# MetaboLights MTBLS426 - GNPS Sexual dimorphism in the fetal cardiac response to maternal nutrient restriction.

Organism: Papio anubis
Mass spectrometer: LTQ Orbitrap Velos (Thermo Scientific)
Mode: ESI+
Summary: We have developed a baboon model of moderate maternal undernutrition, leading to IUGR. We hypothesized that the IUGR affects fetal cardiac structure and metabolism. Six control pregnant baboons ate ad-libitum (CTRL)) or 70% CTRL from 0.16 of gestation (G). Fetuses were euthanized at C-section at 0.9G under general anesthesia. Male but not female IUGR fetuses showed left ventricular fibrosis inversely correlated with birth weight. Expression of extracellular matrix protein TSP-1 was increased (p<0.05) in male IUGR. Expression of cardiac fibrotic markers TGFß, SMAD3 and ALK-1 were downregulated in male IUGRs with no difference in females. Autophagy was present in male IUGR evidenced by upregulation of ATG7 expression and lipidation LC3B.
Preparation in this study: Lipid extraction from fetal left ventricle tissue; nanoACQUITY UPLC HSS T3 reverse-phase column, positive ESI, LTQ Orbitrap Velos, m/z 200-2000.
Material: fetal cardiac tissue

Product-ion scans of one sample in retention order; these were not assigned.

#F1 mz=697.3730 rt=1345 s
INTENSE [above 25% of base peak] at m/z 343.1942 / 184.0729.
MODERATE [5-25%] at m/z 697.3663 / 393.1389 / 392.1433 / 185.0764.

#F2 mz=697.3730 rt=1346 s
INTENSE [above 25% of base peak] at m/z 393.2746 / 343.1617 / 679.5456 / 639.5632 / 599.6176 / 638.3985.
MODERATE [5-25%] at m/z 556.6425 / 680.5367 / 327.2931 / 417.2929 / 637.5571 / 678.6440 / 636.5102 / 654.3277 / 392.2415 / 647.6710 / 441.1877 / 573.5355 / 391.2417 / 541.9795 / 641.4698 / 661.4736 / 394.1512 / 517.6634 / 665.4922 / 295.1219 / 628.6205 / 311.3626 / 586.7419 / 400.3614 / 621.6965 / 584.6219 / 299.3545 / 545.9529 / 511.5174 / 406.1091.

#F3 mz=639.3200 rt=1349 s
INTENSE [above 25% of base peak] at m/z 611.4192 / 583.3268 / 359.2277.
MODERATE [5-25%] at m/z 369.2258 / 498.3772 / 621.4880 / 184.0501 / 582.4901 / 581.4536 / 433.2670 / 515.5536 / 487.3285.
FAINT [below 5%] at m/z 579.4665 / 303.2061 / 527.3216 / 612.3676 / 541.4623 / 501.5642 / 331.1917 / 185.0217 / 551.5613 / 265.7960 / 454.4531 / 597.4233 / 555.4467.

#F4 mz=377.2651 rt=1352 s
INTENSE [above 25% of base peak] at m/z 359.3538 / 195.1091.
MODERATE [5-25%] at m/z 303.3639 / 331.3653 / 345.3842 / 89.0250 / 319.3269 / 279.2181 / 342.3549 / 289.2724 / 251.0928 / 249.2531 / 137.0893 / 227.2722 / 133.0888 / 241.1986 / 135.0003.
FAINT [below 5%] at m/z 291.3113 / 122.9663 / 107.0918 / 276.3137 / 209.1126 / 314.1577 / 197.1635 / 230.2542 / 349.3293 / 341.4014 / 151.1009 / 223.1863 / 138.9717.

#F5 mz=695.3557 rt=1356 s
INTENSE [above 25% of base peak] at m/z 183.9923 / 677.6595.
MODERATE [5-25%] at m/z 663.7032 / 623.7031 / 676.7173 / 636.6283 / 662.6116 / 645.5884 / 665.6862 / 510.4567 / 635.5464 / 554.6061 / 678.6555 / 569.6978 / 341.4098 / 185.0986 / 685.4557 / 646.7215 / 639.5405 / 543.0413 / 672.5157 / 619.5925 / 506.4353 / 391.2227 / 686.6504 / 622.5692 / 649.6774 / 509.5212 / 571.6805 / 637.6165 / 620.6335 / 606.6128 / 674.6722 / 591.2031 / 594.4763 / 534.1548.

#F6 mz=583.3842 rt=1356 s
INTENSE [above 25% of base peak] at m/z 303.2167 / 321.2273 / 527.1854.
MODERATE [5-25%] at m/z 219.1741 / 338.0269 / 395.0910 / 339.0282 / 471.1230 / 394.0895 / 337.0238 / 526.1839 / 470.1196.
FAINT [below 5%] at m/z 393.0864 / 147.1167 / 239.0466 / 240.0499 / 148.1199.

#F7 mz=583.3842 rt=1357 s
INTENSE [above 25% of base peak] at m/z 527.2698 / 303.2136 / 219.1206.
MODERATE [5-25%] at m/z 526.2419 / 321.1585.
FAINT [below 5%] at m/z 301.1991 / 525.3240 / 471.2667 / 528.2892.

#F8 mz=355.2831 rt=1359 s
INTENSE [above 25% of base peak] at m/z 337.2859 / 263.2604 / 338.3716 / 295.1554.
MODERATE [5-25%] at m/z 267.2488 / 103.0429 / 281.2551 / 299.2142 / 176.1195 / 265.2714 / 179.0191 / 296.2174 / 247.2755 / 255.3074 / 189.0822 / 319.2774 / 106.9516 / 311.1971 / 185.1839 / 240.2373.
FAINT [below 5%] at m/z 213.2540 / 95.0799 / 187.7771 / 293.1271 / 245.2473 / 253.1938 / 242.1743 / 229.0258 / 193.0439 / 310.1747 / 137.0911 / 171.0568 / 115.9799 / 203.1870 / 209.1389 / 280.2738.

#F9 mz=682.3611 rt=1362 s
INTENSE [above 25% of base peak] at m/z 581.2426 / 525.1794.
MODERATE [5-25%] at m/z 393.0863 / 637.3052 / 337.0236 / 469.1173.
FAINT [below 5%] at m/z 582.2487.

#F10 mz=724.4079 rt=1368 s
INTENSE [above 25% of base peak] at m/z 364.3140 / 706.5364 / 665.5821 / 361.3459 / 637.4295 / 664.5515 / 184.0282.
MODERATE [5-25%] at m/z 692.5276 / 674.5967 / 626.7063 / 666.5931 / 625.4609 / 638.2463 / 634.5817 / 582.7604 / 583.5444 / 599.7141 / 716.0195 / 341.3192 / 444.3777 / 652.6144 / 639.2733 / 668.4011 / 591.0739 / 266.2887 / 707.6532 / 425.3005 / 458.3855 / 455.1954 / 468.3599 / 315.3275 / 524.6097 / 690.4644 / 554.4562 / 605.3822 / 687.7269.

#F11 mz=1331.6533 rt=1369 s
INTENSE [above 25% of base peak] at m/z 1013.5486 / 694.5598 / 695.5961 / 659.5143 / 991.9557 / 1309.5894 / 1029.0508 / 660.5510 / 1295.8162 / 1051.0909 / 984.4193 / 1188.3167 / 1268.6294.
MODERATE [5-25%] at m/z 1189.2167 / 983.7523 / 1208.2354 / 925.6801 / 1284.0592 / 576.4640 / 1202.8508 / 573.5416 / 1313.0646 / 1118.4822 / 608.6368 / 1085.4829 / 847.6237 / 1288.4159 / 935.8172 / 1302.7792.

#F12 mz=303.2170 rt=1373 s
INTENSE [above 25% of base peak] at m/z 244.1721 / 286.2546 / 243.1014 / 294.8000 / 261.3276 / 215.1972 / 225.2383 / 97.0858 / 181.0776 / 267.9430 / 205.1682 / 233.1639 / 239.1997 / 231.1349 / 103.0895 / 201.9115.
MODERATE [5-25%] at m/z 240.0937 / 171.0868 / 148.9976 / 189.8404 / 280.7849 / 88.9864 / 75.0655 / 201.1570.

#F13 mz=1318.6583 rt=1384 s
INTENSE [above 25% of base peak] at m/z 1000.4720 / 682.6149 / 809.8387 / 1296.9026 / 1289.7159 / 681.5012 / 1178.5698 / 1038.6697 / 999.5919 / 1018.0106.
MODERATE [5-25%] at m/z 979.2579 / 659.4622 / 1033.9685 / 734.6450 / 851.6612 / 660.3758 / 964.6151 / 955.6251 / 1300.7942 / 661.5232 / 696.6056 / 679.8781 / 935.6868 / 1295.7650 / 975.5867 / 1001.2739.
FAINT [below 5%] at m/z 750.6401.

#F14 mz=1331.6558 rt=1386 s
INTENSE [above 25% of base peak] at m/z 1015.5695 / 1311.8406 / 1031.9647 / 1192.7754 / 697.6374 / 696.7255 / 725.0399 / 659.4594 / 1299.0537 / 656.9581 / 1169.2059 / 1305.8910 / 1193.5496 / 1290.0833 / 981.6743 / 698.5969 / 1236.1179 / 1071.7485 / 1289.3851.
MODERATE [5-25%] at m/z 971.0828 / 668.6198 / 1316.1993 / 1129.9780 / 1296.9224 / 1247.9634 / 695.7625 / 1170.7494 / 935.8227 / 564.3524 / 452.6827 / 1030.7101 / 749.6068 / 1323.9846 / 660.7716.
FAINT [below 5%] at m/z 835.6369.

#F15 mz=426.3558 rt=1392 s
INTENSE [above 25% of base peak] at m/z 367.3338 / 265.2705.
MODERATE [5-25%] at m/z 297.3191 / 283.2087 / 269.1944 / 311.3244 / 247.2844 / 255.2090 / 241.1591 / 366.2834 / 368.3820 / 227.2029.
FAINT [below 5%] at m/z 325.3667 / 409.3894 / 408.4893 / 195.1994 / 153.0886 / 157.0641 / 181.2307 / 191.2275 / 365.3985.

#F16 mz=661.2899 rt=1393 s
INTENSE [above 25% of base peak] at m/z 184.1065 / 643.6500 / 520.6337 / 644.6397.
MODERATE [5-25%] at m/z 629.4869 / 512.5343 / 381.2976 / 569.4992 / 391.3858 / 601.5080 / 618.5999 / 185.0520 / 393.2823 / 519.6564 / 602.4386 / 503.6114 / 476.5066 / 439.3918 / 546.3919 / 642.9225 / 388.3595 / 392.3842 / 587.4665 / 610.0357 / 482.8770 / 542.8495 / 558.0394 / 600.5184 / 376.3761 / 639.4974 / 359.2543 / 387.3166 / 581.5253 / 529.6161 / 146.0916 / 494.7521.

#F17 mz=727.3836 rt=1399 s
INTENSE [above 25% of base peak] at m/z 669.3294 / 613.2675 / 184.0726 / 369.1823 / 557.2071.
MODERATE [5-25%] at m/z 185.0766 / 317.6673 / 416.7381 / 248.2647 / 153.9248 / 655.2424 / 265.2720 / 122.9759.

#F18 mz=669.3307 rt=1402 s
INTENSE [above 25% of base peak] at m/z 369.1823 / 613.2677 / 557.2055 / 669.3307 / 313.1197.
MODERATE [5-25%] at m/z 181.0259 / 283.1092 / 245.0935.
FAINT [below 5%] at m/z 227.0466 / 339.1719 / 184.0732 / 501.1434 / 189.0311 / 353.1867 / 383.1976.

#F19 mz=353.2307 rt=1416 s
INTENSE [above 25% of base peak] at m/z 335.3986 / 193.1624 / 151.1404 / 109.0530 / 123.0263 / 95.1190 / 165.1421 / 111.1489 / 275.3307 / 191.1793 / 293.3437.
MODERATE [5-25%] at m/z 336.3118 / 233.2477 / 207.1998 / 97.1317 / 137.0548 / 309.8685 / 177.1527 / 219.2697 / 81.0748 / 278.3257 / 149.1637 / 297.1941 / 247.2627 / 277.2568 / 231.2591 / 265.2553 / 125.0870 / 316.7624 / 289.2327 / 318.1110.
FAINT [below 5%] at m/z 163.0884 / 259.2524 / 143.1755 / 220.2299 / 253.2242.

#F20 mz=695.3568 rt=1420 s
INTENSE [above 25% of base peak] at m/z 184.1136 / 635.6718 / 569.3583 / 677.6441.
MODERATE [5-25%] at m/z 678.6678 / 184.9549 / 610.5972 / 636.7874 / 637.8687 / 597.5550 / 428.4823 / 367.3816 / 659.6409 / 415.3918 / 554.5734 / 460.4134 / 570.7155 / 525.0884 / 548.3369 / 646.5633 / 676.7645 / 289.3342 / 511.7162 / 644.6164 / 586.5382 / 663.6924 / 423.4787 / 633.6298 / 639.5428 / 569.9981 / 662.6579 / 634.3547 / 365.3317 / 411.3051 / 619.7064 / 571.7380.

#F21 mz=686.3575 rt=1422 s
INTENSE [above 25% of base peak] at m/z 669.5782 / 668.8173 / 184.0580 / 355.3376 / 627.4541.
MODERATE [5-25%] at m/z 546.5406 / 545.6011 / 626.4524 / 628.4970 / 583.2394 / 654.6334 / 527.5410 / 670.6606 / 354.3469 / 643.5383 / 356.2607 / 625.4492 / 543.6708 / 584.4438 / 616.4266 / 429.1796 / 588.5155 / 649.4529 / 667.9142 / 418.1393 / 385.3894 / 564.5505 / 431.2274 / 601.7305.
FAINT [below 5%] at m/z 612.4233 / 525.6011 / 598.4601 / 369.2814 / 402.3805 / 623.6246 / 551.2800.

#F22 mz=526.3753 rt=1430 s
INTENSE [above 25% of base peak] at m/z 508.4795 / 507.5257.
MODERATE [5-25%] at m/z 184.0307 / 185.0232 / 186.0341.
FAINT [below 5%] at m/z 506.5190.

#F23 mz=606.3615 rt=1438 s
INTENSE [above 25% of base peak] at m/z 104.1067.
MODERATE [5-25%] at m/z 490.3138 / 266.0635 / 506.3596 / 184.0730 / 221.0056 / 508.3239.
FAINT [below 5%] at m/z 487.2673 / 341.3042 / 431.2397 / 237.0006 / 239.0167 / 461.2515 / 449.2489 / 240.0990 / 546.3399 / 284.0747 / 529.2767 / 503.2612.

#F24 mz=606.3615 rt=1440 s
INTENSE [above 25% of base peak] at m/z 546.4658 / 588.5007 / 465.4451 / 547.4566 / 548.4391.
MODERATE [5-25%] at m/z 322.1373 / 184.0337 / 364.3670 / 545.4987 / 586.5716 / 564.4501 / 490.4620 / 589.5795 / 570.7723 / 392.4749 / 265.1005 / 574.4944 / 563.4969 / 390.3725 / 466.4154 / 532.7118.
FAINT [below 5%] at m/z 480.4827 / 487.2304 / 575.5597 / 266.1867 / 463.5629 / 268.2274 / 240.1582 / 516.4000 / 554.2174 / 568.2999 / 529.3681 / 243.1575 / 531.7214 / 524.7486 / 458.8019.

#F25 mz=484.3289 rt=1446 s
INTENSE [above 25% of base peak] at m/z 343.3108 / 341.3040.
MODERATE [5-25%] at m/z 342.3079.
FAINT [below 5%] at m/z 104.1067 / 171.1016 / 184.0728 / 125.0952 / 341.6706 / 198.0549 / 95.0852 / 310.3109 / 155.0117 / 424.9538.

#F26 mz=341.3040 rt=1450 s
INTENSE [above 25% of base peak] at m/z 285.3553 / 267.2895 / 95.1133 / 97.1105 / 137.0948.
MODERATE [5-25%] at m/z 323.3976 / 249.3001 / 109.0674 / 111.0873 / 265.3325 / 85.0932 / 247.2743 / 151.0196 / 163.1194 / 193.2162 / 89.0525 / 139.1548 / 299.3552 / 125.0899.
FAINT [below 5%] at m/z 99.0695 / 141.1305 / 211.1289 / 281.1065 / 269.2348 / 228.2872 / 165.2041 / 153.1084 / 149.1858 / 264.2317 / 115.0642 / 205.2631 / 67.0550 / 237.1715 / 173.0817 / 135.1143 / 187.2429.

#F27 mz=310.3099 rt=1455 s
INTENSE [above 25% of base peak] at m/z 252.0856 / 293.3571.
MODERATE [5-25%] at m/z 205.2031 / 183.2047 / 227.2656 / 169.1862 / 121.1281 / 212.1906 / 266.1465 / 267.0952 / 144.0842 / 195.1307 / 142.1190 / 151.0238.

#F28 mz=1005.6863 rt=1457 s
INTENSE [above 25% of base peak] at m/z 524.4371 / 987.7690 / 954.6699 / 945.0937 / 975.5239 / 740.4461 / 767.5823 / 962.1769 / 880.8996.
MODERATE [5-25%] at m/z 615.4860 / 482.5278 / 559.5257 / 953.6468 / 931.7482 / 885.8934 / 519.5579 / 504.6058 / 369.3340 / 983.4790 / 481.7056 / 882.8674 / 845.0571 / 377.3003 / 739.4150 / 255.1337 / 937.7620 / 967.6924 / 949.5210 / 887.0415 / 666.4404 / 761.8812 / 665.4935 / 803.7712 / 971.5546 / 973.7874 / 626.5811.

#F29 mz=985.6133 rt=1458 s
INTENSE [above 25% of base peak] at m/z 863.5040 / 597.2429 / 584.2598 / 881.5143.
MODERATE [5-25%] at m/z 341.3045 / 559.2262 / 541.2150 / 566.2496 / 615.2533 / 317.9983 / 504.2924 / 602.2711 / 899.5209 / 330.9824.
FAINT [below 5%] at m/z 274.9580 / 292.9671 / 299.9879 / 448.2658 / 261.9725 / 305.0139 / 359.9734 / 692.5510 / 388.1717.

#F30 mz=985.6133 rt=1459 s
INTENSE [above 25% of base peak] at m/z 924.6828 / 863.6431 / 504.3929.
MODERATE [5-25%] at m/z 942.7439 / 967.7511 / 627.3544 / 881.7256.
FAINT [below 5%] at m/z 461.3825 / 566.3495 / 443.3668 / 584.3611 / 906.7787.

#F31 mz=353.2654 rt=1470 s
INTENSE [above 25% of base peak] at m/z 335.3767.
MODERATE [5-25%] at m/z 165.1530 / 193.1313 / 317.3562 / 123.1377 / 336.3562 / 109.1222 / 297.3265 / 265.2207 / 287.3355 / 279.2385 / 323.6511 / 97.0967 / 322.9269 / 281.1366 / 321.3118 / 111.0727 / 83.1105 / 141.0336 / 179.1854 / 163.2067 / 300.3711 / 292.2758 / 295.2148.
FAINT [below 5%] at m/z 275.3444 / 225.2551 / 167.1620 / 311.1421 / 95.0846 / 137.0982 / 125.1416 / 99.0435 / 294.3646 / 183.1980 / 139.1018 / 283.1832.

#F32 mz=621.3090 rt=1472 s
INTENSE [above 25% of base peak] at m/z 565.3244.
MODERATE [5-25%] at m/z 566.3245 / 523.5042 / 603.5677.
FAINT [below 5%] at m/z 184.0649 / 563.4839 / 393.4076 / 392.3642 / 480.5039 / 415.2419 / 532.1464 / 602.4391 / 562.1285 / 604.4912 / 467.4724 / 359.2011.

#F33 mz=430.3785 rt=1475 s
INTENSE [above 25% of base peak] at m/z 370.3690 / 371.3392.
MODERATE [5-25%] at m/z 369.3888 / 311.3494.
FAINT [below 5%] at m/z 412.3676 / 269.3199 / 395.0657.

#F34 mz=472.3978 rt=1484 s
INTENSE [above 25% of base peak] at m/z 413.3220 / 395.3665 / 412.3156 / 145.0500 / 455.3951.
MODERATE [5-25%] at m/z 414.4013 / 293.3616 / 311.2828 / 454.5073 / 396.4141 / 283.2956 / 325.3657 / 458.1311 / 402.4657 / 144.0670 / 431.2445 / 436.4286 / 297.2848 / 353.4078 / 157.0657 / 298.2157 / 339.3834 / 255.1889 / 335.0334 / 227.2544 / 417.4463 / 195.1668 / 464.0259 / 427.5234 / 416.4988 / 463.2856.
FAINT [below 5%] at m/z 220.1054 / 204.0797 / 284.3361 / 137.0108 / 347.3401.

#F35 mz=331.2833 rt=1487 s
INTENSE [above 25% of base peak] at m/z 98.9836 / 171.1451 / 90.0082 / 226.7698 / 102.0989 / 105.0540.

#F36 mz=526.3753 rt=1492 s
INTENSE [above 25% of base peak] at m/z 508.4483.
MODERATE [5-25%] at m/z 184.0145 / 509.4627 / 465.3455 / 185.0274.
FAINT [below 5%] at m/z 185.9943 / 470.2779 / 496.2575 / 466.4460 / 506.5312 / 518.3046.

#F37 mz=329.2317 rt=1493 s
INTENSE [above 25% of base peak] at m/z 253.1081 / 269.1140 / 251.0030 / 271.2133.
MODERATE [5-25%] at m/z 268.3149 / 185.2309 / 239.2828 / 159.0676 / 237.2616 / 255.2581 / 177.1652 / 287.1662 / 181.1273 / 297.3132 / 225.2202 / 175.0695 / 270.1496 / 205.1042 / 183.8717 / 247.1437 / 283.3278 / 253.8654 / 259.2444 / 201.2343.
FAINT [below 5%] at m/z 219.1714 / 217.1853 / 285.1082 / 273.2740 / 122.9874 / 183.1046 / 169.1911.

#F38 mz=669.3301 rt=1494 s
INTENSE [above 25% of base peak] at m/z 369.1821 / 613.2674 / 557.2051 / 669.3307 / 313.1195.
MODERATE [5-25%] at m/z 181.0258 / 283.1088 / 245.0932.
FAINT [below 5%] at m/z 383.1974 / 501.1438 / 184.0728 / 353.1855 / 189.0312 / 339.1702.

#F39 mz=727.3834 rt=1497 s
INTENSE [above 25% of base peak] at m/z 667.6189 / 669.5742 / 677.5786 / 184.0351 / 709.6372 / 668.5635 / 695.7750 / 718.5270 / 603.6136.
MODERATE [5-25%] at m/z 691.6283 / 470.4739 / 653.5140 / 289.1132 / 377.2112 / 683.7476 / 685.5544 / 586.5019 / 399.4678 / 471.4352 / 341.3751 / 533.3898 / 546.5362 / 687.4651 / 544.6025 / 655.8061 / 619.6891 / 701.7415 / 526.3906 / 664.5422 / 314.3631 / 598.2021 / 711.2490 / 379.2955 / 473.6599 / 681.2369 / 696.8184.

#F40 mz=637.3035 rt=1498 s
INTENSE [above 25% of base peak] at m/z 581.2421 / 525.1794.
MODERATE [5-25%] at m/z 372.2663 / 393.0863 / 373.2628 / 371.2642 / 184.0732 / 324.2452 / 337.0234 / 637.3052 / 306.2347.
FAINT [below 5%] at m/z 323.2424 / 469.1169 / 325.2411 / 305.2320 / 307.2300 / 239.0463.
